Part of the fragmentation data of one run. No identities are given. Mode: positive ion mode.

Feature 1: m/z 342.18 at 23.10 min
175.0344:10.9, 211.1117:4.0, 229.0609:9.3, 230.0636:4.5, 285.1127:44.9, 286.0818:52.0, 288.1702:23.0, 324.2021:100.0

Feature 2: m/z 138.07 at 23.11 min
82.1021:7.9, 95.0743:10.3, 95.9332:100.0, 96.8594:54.4, 110.0041:10.4, 110.9319:21.4, 119.8705:26.6, 120.9783:12.1

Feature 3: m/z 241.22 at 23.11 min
109.1238:33.7, 123.0296:18.7, 135.0443:16.7, 149.1349:22.2, 163.0691:8.8, 181.1788:12.4, 199.1474:14.3, 205.0811:25.4, 213.0231:12.8, 223.0419:100.0

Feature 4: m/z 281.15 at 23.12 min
175.0315:16.4, 221.1509:4.5, 223.0800:4.2, 235.0286:9.2, 245.0041:7.2, 253.2218:4.4, 263.0952:100.0

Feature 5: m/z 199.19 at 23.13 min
82.9080:20.3, 86.0666:17.3, 96.0705:18.7, 97.0751:16.7, 97.9279:15.0, 111.0042:20.2, 121.8745:16.6, 162.9910:16.6, 180.9704:100.0, 182.0239:30.7

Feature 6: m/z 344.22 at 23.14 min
175.0759:15.6, 213.0445:4.8, 288.1738:30.0, 289.2187:4.2, 325.1880:15.8, 326.2001:100.0

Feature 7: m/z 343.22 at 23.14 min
175.0910:15.6, 176.0836:8.8, 211.0629:5.5, 288.2273:29.5, 289.2047:28.3, 324.1876:100.0, 325.1859:93.9

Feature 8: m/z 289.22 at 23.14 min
185.0801:23.7, 187.0885:32.3, 201.2321:7.1, 233.0228:8.9, 243.1978:10.9, 245.1560:11.4, 247.1262:10.6, 253.1185:8.3, 271.1281:100.0, 272.0284:12.7

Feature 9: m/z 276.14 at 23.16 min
216.1673:11.9, 217.0350:13.7, 230.1277:28.2, 231.2707:9.7, 232.1750:17.4, 233.0445:12.7, 234.0534:10.4, 248.3029:20.0, 258.1418:100.0, 259.0008:16.5

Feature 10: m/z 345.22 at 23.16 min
175.0756:18.6, 176.0759:7.1, 213.1145:6.7, 288.1747:25.9, 289.2686:19.9, 325.7380:4.4, 326.2380:100.0, 327.1559:71.3

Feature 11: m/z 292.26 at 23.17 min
173.0881:4.1, 219.1740:100.0, 246.1226:6.5, 248.0869:4.8, 256.1495:4.4, 274.1396:51.9, 275.1193:12.1

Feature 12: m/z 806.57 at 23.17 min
572.9271:30.4, 623.1973:31.0, 628.1400:25.3, 681.2195:32.4, 705.1338:50.4, 728.3328:33.9, 761.9493:24.8, 762.5123:33.5, 787.3944:23.4, 788.1395:100.0

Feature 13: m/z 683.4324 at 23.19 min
287.0110:24.6, 402.9218:18.3, 563.4612:17.9, 584.0181:34.2, 625.2668:46.6, 638.7124:20.2, 647.7599:36.6, 665.0300:100.0, 665.8760:16.1, 666.4410:22.2

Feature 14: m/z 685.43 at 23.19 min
428.0002:7.3, 450.9917:8.9, 523.0627:15.5, 547.0167:10.3, 573.2798:11.5, 641.2887:36.1, 643.8251:8.3, 649.0861:28.1, 666.9892:100.0, 668.0182:23.0

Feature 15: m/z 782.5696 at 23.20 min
312.1770:35.4, 467.1454:54.4, 557.2671:52.2, 684.2898:33.4, 692.1371:100.0, 701.5840:32.3, 708.3669:34.4, 728.8506:39.6, 763.7071:36.7, 764.4092:95.4

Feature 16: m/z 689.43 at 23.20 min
337.1960:25.0, 417.1648:22.6, 499.5494:17.6, 506.1192:15.9, 561.1194:20.3, 569.9368:20.7, 571.1680:27.0, 645.2463:63.8, 671.1546:100.0, 671.9734:35.3

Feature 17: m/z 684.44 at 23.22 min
502.7247:21.6, 604.6388:30.5, 616.7123:30.9, 625.3309:43.8, 641.1766:19.4, 646.5515:18.8, 665.7913:32.3, 666.4247:100.0, 667.2684:61.8, 668.0829:23.4

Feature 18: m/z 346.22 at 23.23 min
176.0252:10.3, 177.0622:4.3, 289.1975:10.0, 290.3465:14.4, 299.9021:5.6, 302.1413:8.3, 318.2215:6.4, 327.1826:32.4, 328.1470:100.0, 329.1847:11.1

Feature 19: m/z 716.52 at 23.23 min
454.9806:10.4, 482.3073:7.8, 519.3071:13.6, 575.4125:100.0, 588.6185:17.3, 613.2095:23.4, 658.6549:8.8, 680.0959:21.4, 697.9843:36.2, 699.0601:18.5

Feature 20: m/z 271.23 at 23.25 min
215.2637:7.5, 225.1733:12.1, 225.9592:7.1, 227.2621:6.3, 228.2621:6.6, 229.1772:7.4, 235.1637:10.5, 243.0719:11.2, 253.0684:100.0, 254.1979:19.8

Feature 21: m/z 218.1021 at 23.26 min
125.8847:28.0, 159.1102:9.1, 167.8971:65.1, 172.0863:11.3, 176.0287:15.7, 176.9136:14.4, 185.9763:45.3, 190.1736:19.2, 200.0674:100.0, 200.9995:9.9

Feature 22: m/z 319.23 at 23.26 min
173.0391:7.9, 241.0152:10.3, 260.9424:8.4, 273.1276:19.5, 275.0309:6.6, 277.0480:17.9, 283.2019:16.9, 287.1677:7.7, 301.1066:100.0, 302.1091:8.6

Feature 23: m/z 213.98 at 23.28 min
130.1176:31.0, 157.9836:34.4, 168.0259:26.6, 172.1155:28.8, 172.8799:100.0, 179.0529:16.7, 186.0615:16.2, 195.1583:46.4, 196.0423:66.6, 197.2130:17.8

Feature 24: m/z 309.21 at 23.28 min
221.1470:14.4, 253.0766:15.7, 263.1092:19.2, 273.0031:11.2, 276.8116:9.4, 281.1797:13.9, 290.1877:15.5, 291.0909:100.0, 292.1954:23.1, 309.2104:29.2

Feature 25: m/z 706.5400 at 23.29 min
354.2912:27.4, 509.2875:16.3, 533.5555:34.2, 558.4099:17.4, 592.6496:20.5, 598.2381:30.3, 663.0613:35.3, 664.4694:19.5, 688.0628:100.0, 689.3174:65.9

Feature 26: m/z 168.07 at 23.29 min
97.9188:15.8, 107.9876:11.1, 108.9650:17.7, 124.0192:25.0, 125.9474:100.0, 126.8821:14.7, 138.0328:40.3, 140.1164:20.3, 150.0034:46.2, 151.0571:11.2

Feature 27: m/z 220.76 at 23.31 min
174.0827:16.8, 175.0254:13.8, 177.0408:19.1, 178.1167:16.9, 179.0455:18.0, 192.0709:33.5, 193.0773:17.4, 202.0560:100.0, 203.0400:93.7, 204.0739:48.9

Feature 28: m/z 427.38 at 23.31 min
129.0836:9.4, 269.0215:41.3, 287.0937:10.9, 365.1303:9.0, 390.9833:22.3, 391.9790:16.1, 395.0914:9.8, 400.0021:10.6, 409.0785:100.0, 410.3164:22.4

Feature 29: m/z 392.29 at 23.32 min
149.0182:46.3, 149.9565:20.6, 167.1076:11.4, 278.9320:21.9, 280.1365:17.9, 315.1826:10.9, 331.3291:12.7, 347.1925:21.0, 374.1037:100.0, 375.0464:51.9

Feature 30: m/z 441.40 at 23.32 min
332.0583:16.8, 385.2329:13.6, 395.0278:11.1, 397.2640:21.7, 398.1706:9.7, 404.2524:10.5, 405.1827:27.9, 409.2679:9.5, 423.1091:100.0, 424.0995:33.7

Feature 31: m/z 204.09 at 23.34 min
125.9966:61.3, 137.9347:10.4, 144.0052:5.6, 162.1333:5.4, 168.0308:37.4, 186.0429:100.0, 189.1984:10.3

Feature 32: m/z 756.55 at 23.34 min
300.7303:53.4, 314.3354:29.6, 317.1175:30.3, 460.4240:27.7, 477.3995:30.7, 493.2222:35.3, 596.1796:27.2, 711.2802:34.5, 738.2231:100.0, 739.1438:70.9

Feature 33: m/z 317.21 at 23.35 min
200.9887:6.3, 221.0011:5.8, 255.0731:12.6, 256.1907:5.9, 257.1759:13.3, 271.2023:15.9, 275.3348:6.0, 281.1738:14.6, 299.0718:100.0, 300.3075:11.1

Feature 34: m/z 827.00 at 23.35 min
263.3185:36.1, 399.0770:26.1, 421.9507:27.5, 497.3731:26.4, 549.1162:29.1, 658.7665:40.0, 710.4818:31.1, 751.2299:34.1, 777.3633:26.4, 782.9327:100.0

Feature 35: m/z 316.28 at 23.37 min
105.9948:64.9, 149.1581:7.3, 257.0207:10.2, 258.0508:8.3, 271.1815:7.9, 272.1862:14.7, 280.1333:6.9, 298.1082:100.0, 299.1871:40.2, 302.3250:7.2

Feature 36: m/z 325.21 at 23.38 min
212.0933:7.2, 213.1333:4.9, 237.0384:4.7, 268.2251:19.2, 269.1568:100.0, 279.1020:8.0, 281.1904:4.8, 289.2524:6.5, 296.2655:6.4, 307.0327:54.6

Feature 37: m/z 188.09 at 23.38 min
83.9814:11.5, 126.0534:54.5, 128.0871:12.9, 141.9963:21.0, 146.1079:23.2, 156.1214:10.8, 160.1885:19.2, 169.9541:100.0, 171.0322:10.3, 173.2118:12.6

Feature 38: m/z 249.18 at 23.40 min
193.0335:100.0, 202.9676:5.1, 231.0893:28.9

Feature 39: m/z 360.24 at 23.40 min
183.2012:17.1, 187.1762:14.2, 300.3434:20.6, 315.0464:22.2, 316.3066:15.1, 317.0533:14.5, 330.2398:13.9, 332.2057:18.5, 342.2420:100.0, 343.2375:55.1

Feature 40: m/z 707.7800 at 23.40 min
331.1267:21.4, 345.1949:36.8, 528.5461:22.3, 551.9968:23.5, 663.5481:25.4, 664.1556:72.2, 668.3584:44.6, 671.2244:27.4, 689.4427:20.8, 690.3527:100.0

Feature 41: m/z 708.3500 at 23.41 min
233.9987:17.8, 356.0642:19.0, 429.3334:17.6, 576.3879:15.1, 612.8771:25.4, 628.0532:62.5, 649.0247:33.4, 664.3862:39.5, 669.1128:16.9, 690.1300:100.0

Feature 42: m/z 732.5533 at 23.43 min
478.3211:88.7, 543.6143:100.0, 551.0034:54.8, 597.1584:52.0, 670.6223:50.5, 688.3767:51.1, 689.2018:93.5, 697.1968:77.3, 697.7435:53.0, 714.2874:86.7

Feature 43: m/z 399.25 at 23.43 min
198.9617:31.5, 299.1038:100.0, 381.1103:17.3, 382.2832:4.3

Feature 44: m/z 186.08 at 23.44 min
125.8989:23.0, 127.0292:5.0, 137.8889:8.7, 139.9928:5.4, 144.0998:25.9, 158.1182:4.3, 167.9581:100.0

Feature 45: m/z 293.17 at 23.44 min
148.9426:48.6, 219.2488:45.4, 220.2379:30.0, 233.1417:9.1, 235.1125:9.8, 247.1435:16.5, 261.0632:17.4, 265.1839:9.7, 275.1059:100.0, 276.1287:10.1

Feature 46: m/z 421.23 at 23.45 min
146.8888:26.2, 203.1117:5.4, 321.0756:100.0, 377.1997:14.4, 385.1505:8.4, 386.2453:5.1, 393.0922:7.2, 402.3024:11.7, 403.0875:72.9, 404.1783:13.2

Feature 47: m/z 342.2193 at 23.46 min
175.0154:14.9, 288.1714:27.0, 306.0779:4.3, 324.1815:100.0, 325.2043:6.4

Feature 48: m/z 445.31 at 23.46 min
311.0082:8.2, 317.3130:13.5, 399.1652:12.4, 400.1078:39.1, 401.3126:20.6, 402.3786:7.1, 403.0284:8.0, 409.1151:12.5, 427.0987:100.0, 428.1849:24.5

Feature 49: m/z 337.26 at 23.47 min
275.1558:7.5, 277.0986:8.0, 277.9703:8.4, 283.3470:5.0, 291.1002:17.5, 293.1504:4.7, 301.1779:17.6, 309.1528:6.1, 319.0247:100.0, 319.9032:7.2

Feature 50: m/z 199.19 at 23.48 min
80.8697:22.5, 82.9065:18.1, 83.9569:17.7, 93.9272:24.1, 108.0466:24.7, 121.9639:15.2, 129.1482:15.5, 138.9812:21.6, 157.0546:17.8, 181.0859:100.0

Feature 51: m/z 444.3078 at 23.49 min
380.2957:8.2, 387.0682:9.5, 399.0843:100.0, 400.3180:10.1, 401.1552:8.6, 408.8339:9.0, 425.2253:12.2, 426.0413:79.9, 427.1593:50.1, 430.1287:10.3

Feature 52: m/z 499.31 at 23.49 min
241.2357:12.7, 399.1223:55.0, 437.2679:15.0, 441.0129:11.8, 454.2035:22.5, 455.2336:14.9, 458.2161:10.8, 463.2478:24.7, 481.0993:100.0, 482.2685:16.2

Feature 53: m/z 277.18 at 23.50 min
189.0171:7.8, 213.0735:8.3, 217.1173:8.5, 221.1110:9.9, 231.0666:11.2, 233.1806:10.5, 235.1853:20.8, 249.0458:15.1, 259.0002:100.0, 260.2292:14.7

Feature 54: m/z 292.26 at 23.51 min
219.0882:100.0, 219.9507:4.7, 246.1550:5.8, 264.0089:9.4, 265.0562:5.0, 274.1268:34.7, 275.1398:14.0

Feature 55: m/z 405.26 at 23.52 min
273.2286:10.4, 293.2051:53.7, 322.3240:9.8, 342.6552:10.6, 359.1964:10.4, 361.3286:10.2, 362.2219:18.5, 370.2552:10.6, 387.1225:100.0, 388.2806:30.5

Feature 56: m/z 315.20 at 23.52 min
211.1078:10.5, 241.0575:27.5, 255.1290:14.2, 257.1879:8.9, 269.1058:14.1, 279.2950:13.1, 283.2157:8.5, 287.2728:10.0, 297.0683:100.0, 315.2005:29.0

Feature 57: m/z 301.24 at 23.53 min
213.0521:4.4, 241.0587:6.7, 245.1163:4.4, 255.1232:7.2, 259.2066:5.7, 265.2380:8.5, 272.9573:6.6, 283.0749:100.0, 284.1839:9.2

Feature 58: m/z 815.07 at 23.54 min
556.3394:30.9, 588.4024:35.4, 593.3920:50.0, 641.3644:62.7, 733.2045:32.5, 739.2241:46.4, 753.2544:31.0, 760.6526:100.0, 796.4294:67.9, 797.4226:37.9

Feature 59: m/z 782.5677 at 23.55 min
613.4409:41.0, 629.8071:41.5, 652.8925:53.5, 684.8485:54.1, 692.4294:50.2, 700.9000:33.4, 738.9859:64.1, 764.0967:100.0, 765.0480:64.6, 768.2401:62.6

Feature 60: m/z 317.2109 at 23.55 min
211.9838:4.0, 228.9845:5.3, 244.1492:8.3, 258.1460:26.0, 272.1659:18.5, 276.1745:19.9, 282.1444:24.2, 290.3631:12.0, 300.0959:100.0, 301.0362:9.9

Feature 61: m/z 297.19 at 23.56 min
171.0730:10.8, 211.0420:11.9, 225.2562:15.4, 239.0711:16.7, 251.1489:8.9, 253.2340:16.8, 269.0470:9.7, 279.0913:100.0, 280.1717:10.4, 297.1902:25.7

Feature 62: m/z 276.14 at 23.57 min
192.1283:10.9, 204.2488:13.6, 216.0168:23.7, 217.0648:9.2, 230.1542:25.9, 232.0083:17.4, 240.1891:7.6, 248.0247:21.7, 258.0648:100.0, 259.0932:30.2

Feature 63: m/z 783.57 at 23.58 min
436.2117:71.0, 473.2155:49.6, 575.2577:30.2, 683.6398:29.8, 698.7297:53.4, 703.4772:29.2, 728.7522:47.8, 765.2543:42.6, 766.2314:100.0, 783.5674:36.8

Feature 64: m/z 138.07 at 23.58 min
68.9831:10.7, 95.9189:100.0, 96.9700:49.4, 109.9989:35.8, 120.0320:19.7, 120.9376:8.7

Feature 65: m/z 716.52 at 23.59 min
460.4308:7.5, 575.5571:100.0, 618.3267:8.0, 635.9894:8.4, 654.0340:7.8, 671.7930:8.3, 680.0343:22.8, 697.8405:8.1, 698.4742:17.1, 699.4943:12.0

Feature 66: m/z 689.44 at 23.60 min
344.1012:38.5, 427.5044:41.1, 516.9277:24.0, 561.1029:41.5, 580.7362:29.4, 609.3324:25.0, 656.8458:51.2, 665.4172:32.7, 670.9766:100.0, 672.2133:75.5

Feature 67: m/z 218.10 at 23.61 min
125.9551:45.3, 140.0970:12.7, 167.9903:92.5, 176.0280:18.3, 176.8353:19.3, 185.9899:62.8, 190.0448:43.3, 200.0325:100.0, 201.0046:13.1, 203.0172:11.0

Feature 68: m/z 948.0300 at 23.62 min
624.7475:29.8, 670.4112:37.5, 704.4119:56.6, 792.4014:100.0, 837.3675:26.8, 871.9001:42.0, 874.2192:44.8, 879.9836:41.3, 910.2441:26.6, 911.2315:39.7

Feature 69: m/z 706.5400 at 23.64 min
589.4312:31.7, 616.3340:24.2, 660.7642:34.3, 663.3566:35.7, 666.8087:43.8, 687.9898:55.7, 688.8322:100.0, 689.6458:24.9, 692.2899:53.8, 697.2441:56.3

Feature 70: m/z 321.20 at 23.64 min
225.2385:4.2, 261.2394:4.8, 265.0735:5.0, 275.1985:9.6, 285.2261:9.7, 303.1511:100.0, 304.0867:4.3

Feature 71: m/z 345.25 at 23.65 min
259.2339:8.0, 262.9764:12.7, 281.1909:9.9, 299.1692:9.5, 301.1948:11.0, 303.3637:8.8, 317.2065:14.8, 327.0943:100.0, 328.1289:30.1, 336.8901:7.7

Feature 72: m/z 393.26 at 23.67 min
219.1643:21.0, 221.0522:54.2, 249.0790:8.9, 251.1161:8.9, 265.1201:75.0, 347.1532:78.9, 349.1560:9.0, 357.1325:21.3, 375.0814:100.0, 376.2417:13.0

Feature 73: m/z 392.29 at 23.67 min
149.0043:36.7, 150.0325:44.1, 166.9876:14.1, 266.1893:21.9, 279.8733:27.8, 346.1142:12.5, 347.1616:17.5, 348.0437:13.9, 356.2849:12.8, 374.2341:100.0

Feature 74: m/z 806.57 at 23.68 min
327.2179:55.3, 385.2848:48.4, 483.7434:34.2, 662.4300:55.1, 697.8992:33.6, 727.4258:23.3, 731.2856:62.6, 732.5246:63.4, 743.3933:37.2, 788.3235:100.0

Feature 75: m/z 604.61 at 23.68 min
430.4328:23.8, 545.6708:26.5, 556.2742:37.6, 558.5632:34.3, 560.2989:97.7, 561.4033:27.7, 569.3499:87.0, 586.1270:100.0, 587.0970:98.0, 589.8244:31.8

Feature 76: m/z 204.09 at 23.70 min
125.9096:70.4, 137.8606:12.1, 144.0352:6.1, 162.1296:8.7, 167.9782:40.8, 185.9462:100.0, 187.1057:5.1, 189.1089:14.5

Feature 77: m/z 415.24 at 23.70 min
335.2573:10.2, 354.2886:13.9, 357.1728:9.7, 369.1584:29.6, 371.1459:20.0, 373.1932:22.8, 378.9840:25.0, 387.9276:12.9, 397.1405:100.0, 398.2046:27.9

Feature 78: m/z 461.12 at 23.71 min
297.1279:24.3, 315.1474:40.4, 316.0946:31.5, 333.1681:54.1, 414.8869:25.1, 416.2957:35.3, 417.2041:23.1, 425.2402:34.0, 442.2411:54.7, 443.1014:100.0

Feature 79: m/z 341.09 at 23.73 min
164.9997:18.5, 167.0650:21.4, 214.9213:24.8, 228.0864:53.9, 228.9473:99.9, 233.0092:27.3, 247.1316:62.5, 285.2153:17.7, 322.1696:29.4, 323.0862:100.0

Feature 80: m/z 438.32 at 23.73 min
326.2099:7.0, 358.1244:6.6, 392.2337:7.2, 393.0509:26.4, 394.1989:7.0, 397.0367:6.5, 402.0618:6.1, 403.2468:7.1, 420.1362:100.0, 421.1069:41.3

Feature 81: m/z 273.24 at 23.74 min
171.2127:16.8, 214.1603:18.3, 215.1326:13.6, 227.1165:18.8, 228.1295:26.7, 231.1324:13.0, 241.0430:17.3, 244.9848:21.7, 255.0781:100.0, 256.1031:14.9

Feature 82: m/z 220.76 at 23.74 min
161.0533:14.2, 175.0312:38.0, 176.0126:13.7, 177.1145:19.2, 178.0600:34.2, 179.1342:38.1, 193.1826:18.2, 202.0723:86.0, 203.0008:100.0, 204.0860:43.3

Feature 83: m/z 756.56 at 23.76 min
420.2634:15.4, 597.1810:18.5, 615.7159:19.5, 671.9929:12.0, 693.4087:11.1, 710.2391:36.9, 712.4340:34.7, 718.3872:12.6, 738.1591:100.0, 739.6890:15.1

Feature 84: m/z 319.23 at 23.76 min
217.2281:4.6, 249.0474:5.4, 259.2248:13.5, 262.2733:4.8, 263.2835:11.7, 273.0885:16.9, 274.2505:4.4, 283.1346:13.9, 301.1076:100.0, 302.0233:15.6

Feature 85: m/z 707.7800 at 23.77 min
451.2393:30.1, 549.5858:26.0, 615.9140:26.8, 626.1812:22.3, 645.0916:37.0, 651.2975:28.4, 666.4667:30.1, 671.4081:59.9, 688.9929:100.0, 690.2559:31.7

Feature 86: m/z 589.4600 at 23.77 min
293.1396:18.7, 313.3493:18.3, 509.0832:14.1, 515.4868:22.3, 545.2742:68.0, 547.3381:14.4, 561.0468:19.6, 570.9797:100.0, 571.5082:34.2, 572.1565:40.5

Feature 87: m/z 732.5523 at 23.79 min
236.0453:34.8, 402.2927:26.4, 502.3240:34.0, 604.2926:28.3, 613.2957:23.0, 650.0285:53.3, 686.1111:72.0, 702.4879:15.6, 714.2454:100.0, 714.8146:19.5

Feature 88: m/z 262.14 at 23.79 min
145.9965:3.4, 202.0580:20.4, 203.0577:4.7, 205.9734:52.4, 219.0080:3.7, 220.1275:3.9, 234.1831:4.0, 244.1028:21.0, 247.0778:18.7, 262.1376:100.0

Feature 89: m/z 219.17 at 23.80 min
134.9795:10.8, 161.1190:9.3, 163.1155:57.3, 175.1686:10.3, 175.9852:8.5, 176.9807:16.8, 190.9991:8.5, 201.0866:27.4, 202.0727:11.5, 203.1325:100.0

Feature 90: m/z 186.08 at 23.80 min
59.9066:7.6, 112.0087:4.5, 116.0219:4.2, 125.8837:18.9, 127.0170:6.3, 137.9994:8.0, 141.8721:4.6, 143.9948:29.1, 158.0667:4.2, 168.0063:100.0

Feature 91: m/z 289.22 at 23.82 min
184.9819:10.0, 187.0830:25.0, 233.1400:6.8, 243.0266:16.1, 243.9403:6.3, 245.2256:7.8, 253.2553:19.5, 261.1143:15.4, 271.0755:100.0, 272.1648:15.3

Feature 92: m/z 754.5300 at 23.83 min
540.8267:26.6, 571.5350:22.9, 599.0701:8.9, 609.2548:7.9, 664.4094:14.6, 695.1945:100.0, 718.5974:41.1, 736.1852:80.8, 737.1899:27.1, 738.2776:10.2

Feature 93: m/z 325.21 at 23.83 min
268.0651:19.8, 269.0749:100.0, 289.0233:7.4, 307.1808:43.1, 308.0692:7.6

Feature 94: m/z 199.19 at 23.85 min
81.0151:22.0, 83.0706:25.8, 84.0262:15.5, 97.1168:19.7, 97.9856:16.0, 122.1009:17.1, 153.0756:17.2, 157.0540:20.3, 171.1100:16.8, 181.0275:100.0

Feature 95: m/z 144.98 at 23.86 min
71.0153:11.3, 84.9556:76.7, 85.9260:26.5, 87.9775:12.1, 99.0005:32.8, 103.0003:16.2, 117.1060:8.9, 126.1667:22.7, 126.9700:100.0, 135.0104:17.6

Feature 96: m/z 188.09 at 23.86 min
126.0114:48.3, 127.9817:15.6, 142.1282:15.8, 146.9084:12.0, 151.9258:12.5, 156.0141:9.1, 160.1118:21.9, 169.9337:100.0, 171.0803:10.3, 173.1789:9.3

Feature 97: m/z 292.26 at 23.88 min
219.1335:100.0, 232.1861:4.2, 246.2231:6.0, 247.0891:4.9, 264.1777:7.5, 274.0699:30.4, 275.0363:10.0

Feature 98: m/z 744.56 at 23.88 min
451.4024:36.4, 499.2459:16.8, 585.1466:18.1, 656.3941:26.1, 684.5701:24.7, 686.8802:16.2, 708.6987:17.1, 711.8876:27.9, 726.2335:100.0, 727.2814:29.3

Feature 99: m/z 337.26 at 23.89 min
249.1539:7.9, 254.1702:5.0, 279.2171:5.4, 291.2516:14.6, 292.2191:4.5, 301.0344:16.4, 305.1534:7.4, 309.1242:6.6, 319.0546:100.0, 320.0289:14.9

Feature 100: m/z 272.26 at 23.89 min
212.0981:18.5, 212.9597:12.8, 215.9594:10.0, 226.1529:14.7, 227.2545:9.8, 228.1851:17.1, 230.1913:11.7, 244.0878:16.7, 254.0868:100.0, 255.1768:82.7

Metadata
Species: Ircinia campana
Mass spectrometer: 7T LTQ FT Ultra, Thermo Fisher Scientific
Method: reverse phase LC, positive ESI, FT-ICR
Treatment: inhalant reef water
Setting: near-shore hard bottom reef
Material: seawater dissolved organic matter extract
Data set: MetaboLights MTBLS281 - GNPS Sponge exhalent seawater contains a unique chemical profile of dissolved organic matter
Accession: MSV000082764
